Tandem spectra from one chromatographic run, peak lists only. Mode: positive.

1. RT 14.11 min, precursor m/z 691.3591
571.3839:100 572.3650:29 563.2810:21 350.1703:17 577.2501:13 336.1697:8 463.2340:7 573.3510:7 351.2141:6 564.2363:5 611.4088:5 477.2411:5

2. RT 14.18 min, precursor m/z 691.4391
571.3615:100 572.3463:30 563.2533:28 350.1670:27 577.2576:13 573.3471:9 336.1562:7 463.2394:6

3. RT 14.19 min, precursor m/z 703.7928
655.3550:100 350.1418:40 425.2427:33 577.2476:31 656.4340:30 685.4810:15 477.2091:13 531.3208:12 426.1747:11 686.4584:11 625.3241:11 232.0984:11 351.0676:11 684.3231:9 533.3754:9 623.3132:8 577.3678:8 679.2810:8 405.1718:7 473.2096:7 273.1139:7 657.4556:6

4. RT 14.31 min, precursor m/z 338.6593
321.3012:100 303.2930:95 322.2977:25 304.2520:17 135.1205:13 163.1257:13 149.1652:12 254.2325:8 177.1017:8 191.1856:7 226.1897:6 240.2298:6 247.2384:6 268.1827:6 121.0890:6 212.2149:5 125.1540:5 282.2653:5 107.1370:5 123.1547:5 219.1993:4 151.1798:4

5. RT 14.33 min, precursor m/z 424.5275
406.3622:100 407.3716:30 296.3173:19 351.3571:11 405.3909:9 350.3559:6

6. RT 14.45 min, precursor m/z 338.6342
303.2875:100 321.2748:99 322.2818:28 304.2955:24 163.2039:12 135.1225:12 149.1233:11 240.1754:6 226.2359:6 205.2066:6 219.1983:6 111.1497:6 233.2259:5 268.2573:5 191.1201:5 198.0677:5 247.1784:5 121.1361:5 212.1436:5 142.1040:5 123.1632:4 107.0594:4

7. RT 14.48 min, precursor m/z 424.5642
406.3636:100 407.3520:27 405.3334:10 296.3585:10 351.3314:8 364.2895:7

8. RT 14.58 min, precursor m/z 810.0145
499.2493:100 761.4350:69 443.2507:60 762.4465:36 500.2538:25 425.2684:14 763.4081:8 444.1872:7 293.0939:4 451.1870:4

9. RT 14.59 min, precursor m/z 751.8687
733.4244:100 367.2360:99 734.4053:37 365.1949:20 715.4919:18 385.1901:15 293.1672:15 368.2054:13 223.0819:11 349.2349:11 705.4098:8 239.1310:8 291.2326:7 383.2169:7 321.2530:7 716.4573:6 721.4113:6 277.1586:6 347.2449:6 241.1243:6 734.0583:5 637.3798:5

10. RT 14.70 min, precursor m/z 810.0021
761.4736:100 499.2531:89 443.1850:54 762.4430:48 500.2812:25 425.1975:19 763.4585:13 444.2423:13 451.2538:10 426.2903:7 686.4593:5 445.2391:4

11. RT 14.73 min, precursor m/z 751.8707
367.2148:100 733.4400:71 734.4150:47 368.2122:21 349.1993:21 365.2608:21 369.2295:21 715.4003:20 716.3986:19 631.2549:14 293.1696:14 709.3282:14 707.3782:14 291.2498:11 721.4910:11 711.2864:11 705.3716:11 385.1978:11 703.3578:9 251.1342:8 677.4620:8 249.1657:7

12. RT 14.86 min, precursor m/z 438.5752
296.3294:100 338.3288:97 420.3907:47 339.3265:29 392.3942:20 366.3720:19 421.2846:17 422.3425:14 410.3276:12 406.3839:10 160.0405:9 314.3079:9 297.3030:9 239.1539:8 394.3902:7 324.1909:7 368.3914:6 404.2726:6 407.4196:6 226.1385:6 186.0447:5 411.4038:5

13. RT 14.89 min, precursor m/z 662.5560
336.1470:100 549.2508:97 449.2311:32 550.2316:23 337.1440:18 354.1384:13 218.0971:11 450.2360:8 551.2773:6 543.3878:5 338.1716:4

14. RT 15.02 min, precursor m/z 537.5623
255.1119:100 256.1066:31 296.3179:23 197.1476:22 518.4113:22 520.2997:16 297.1961:12 263.3030:12 396.4140:12 497.1210:11 406.1961:10 479.3666:10 521.3232:9 440.3266:8 196.0251:8 333.0009:8 437.4606:8 460.3974:8 496.3971:7 491.5123:7 493.2121:7 209.9594:7

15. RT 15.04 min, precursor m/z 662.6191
549.2444:100 336.1682:76 449.2217:36 550.2330:22 337.1306:13 218.0824:13 354.0946:9 543.3660:8 450.2208:6 489.2693:5 607.2627:4

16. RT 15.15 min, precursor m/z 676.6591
563.2300:100 336.1191:91 549.2507:57 350.1727:55 564.2375:23 463.2763:22 218.1143:18 449.2230:16 337.1293:15 550.2181:12 351.1875:11 232.1142:7 354.1137:7 368.1468:5 450.1865:5 551.2122:4 338.1403:4 565.2625:4 464.2169:4

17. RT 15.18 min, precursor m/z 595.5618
313.1544:100 255.1133:36 271.1722:17 314.1680:17 526.3983:6 213.0169:5 272.0999:5 315.1404:4

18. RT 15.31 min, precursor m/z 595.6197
313.1651:100 255.1180:29 271.0781:15 314.1462:10 509.2055:7 256.1542:5

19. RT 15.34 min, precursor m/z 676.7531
563.2870:100 336.1654:90 549.2360:44 350.1771:41 463.2213:31 564.2494:19 449.2362:14 550.2360:13 337.1235:13 354.1558:11 218.0936:11 351.1644:9 232.1634:7 464.2688:7 450.2377:5 236.1401:4 368.1838:4

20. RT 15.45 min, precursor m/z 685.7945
640.3160:100 641.3281:61 515.2994:57 668.3769:29 196.0991:24 405.1992:21 427.3108:19 669.3984:18 640.0241:15 612.3985:14 197.0081:12 589.3346:10 667.4200:9 586.2407:8 674.7094:8 623.3374:7 398.9840:6 513.3854:6 666.2374:6 579.3349:6 642.1780:6 274.1784:6

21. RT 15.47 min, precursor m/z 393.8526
268.1523:100 269.1610:33 267.1503:24 134.1489:23 251.1708:13 350.2948:12 335.1738:9 376.2873:9 296.2699:9 253.1274:9 199.0746:8 283.1847:7 336.2285:7 322.3061:6 171.1093:6 323.2146:6 375.2218:6 351.2949:5 211.0875:5 173.1061:4 270.1310:4

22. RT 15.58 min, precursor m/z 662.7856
549.2529:100 336.1360:96 550.2338:25 449.2001:25 551.2346:21 337.1210:18 495.1978:13 218.1167:11 496.2132:10 607.2778:9 354.1394:7 450.2714:5 552.2681:5 543.4604:5 489.2919:4

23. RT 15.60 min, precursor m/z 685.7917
640.3019:100 641.3102:23 669.3510:16 668.2882:13 196.0998:10 667.4589:8 515.3318:8 612.2889:6 643.2512:6 665.1472:6 527.3459:5 676.2719:5 467.2415:5 398.9284:5 649.3293:4

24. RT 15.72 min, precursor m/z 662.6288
336.1409:100 549.2279:86 449.2112:29 550.2363:21 337.1600:17 218.0983:13 354.1387:12 551.2346:11 450.2275:7 619.3322:7 607.3531:6 495.2166:5 543.3619:5 338.1345:4

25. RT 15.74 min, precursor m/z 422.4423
350.3083:100 334.3448:23 335.3113:18 296.3093:17 364.3368:17 351.3767:15 404.4556:10 332.2674:10 377.2529:10 195.0642:8 324.2801:8 294.1291:7 308.3297:6 406.3676:6 405.4551:5 406.1685:5 297.2405:5 368.2733:4

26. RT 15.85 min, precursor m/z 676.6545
336.1300:100 563.2337:91 350.1560:47 549.2660:42 564.2266:27 463.2311:25 337.1142:15 449.2068:14 351.1510:11 218.0790:11 565.2490:8 354.1987:7 464.2386:6 454.4290:6 550.1783:5 232.2092:5 236.0629:4

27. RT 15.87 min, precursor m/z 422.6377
350.3502:100 296.3429:41 392.3073:32 351.3089:32 334.2992:24 335.4017:21 406.3729:16 195.0619:15 393.0973:14 332.2792:14 394.2261:10 393.4612:10 405.2466:9 376.3545:8 404.3822:7 366.2896:6 340.2916:6 297.2859:6 325.1549:6 404.1286:6 221.1503:6 311.3658:6

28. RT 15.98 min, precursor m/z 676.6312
563.2650:100 336.1506:80 350.1372:44 549.2346:41 463.2791:27 564.1936:22 337.1837:19 550.2184:12 449.2612:11 218.1384:10 464.2859:10 232.1725:10 351.1358:10 354.1423:8 565.2126:8 368.1815:5 632.3787:4 352.2217:4

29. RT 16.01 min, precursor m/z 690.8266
350.1447:100 563.2522:73 577.2249:49 336.1504:36 463.2443:25 564.2340:19 232.0740:16 477.2045:13 464.2473:13 351.1033:12 368.1941:10 352.2149:7 578.2200:7 337.1796:7 565.2177:7 354.0158:5 689.1790:5

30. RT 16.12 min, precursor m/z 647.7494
629.3954:100 367.2140:65 630.3702:30 349.1972:17 611.3739:15 368.2367:10 385.2345:9 241.1406:9 259.1097:9 631.3945:7 389.3458:6 612.4227:5 369.2263:5 386.2812:5 279.1611:5 388.2236:5 293.1199:4 277.0948:4 350.2184:4 619.4199:4 331.2328:4

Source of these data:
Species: Fungi
Acquired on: amaZon X
Preparation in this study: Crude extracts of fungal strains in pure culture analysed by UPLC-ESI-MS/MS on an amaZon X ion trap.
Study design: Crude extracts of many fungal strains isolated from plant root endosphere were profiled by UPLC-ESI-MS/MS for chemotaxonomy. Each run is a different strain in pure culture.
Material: crude extract of pure fungal culture
Method: UPLC-ESI-MS/MS, amaZon X
Setting: root endosphere isolate
Study: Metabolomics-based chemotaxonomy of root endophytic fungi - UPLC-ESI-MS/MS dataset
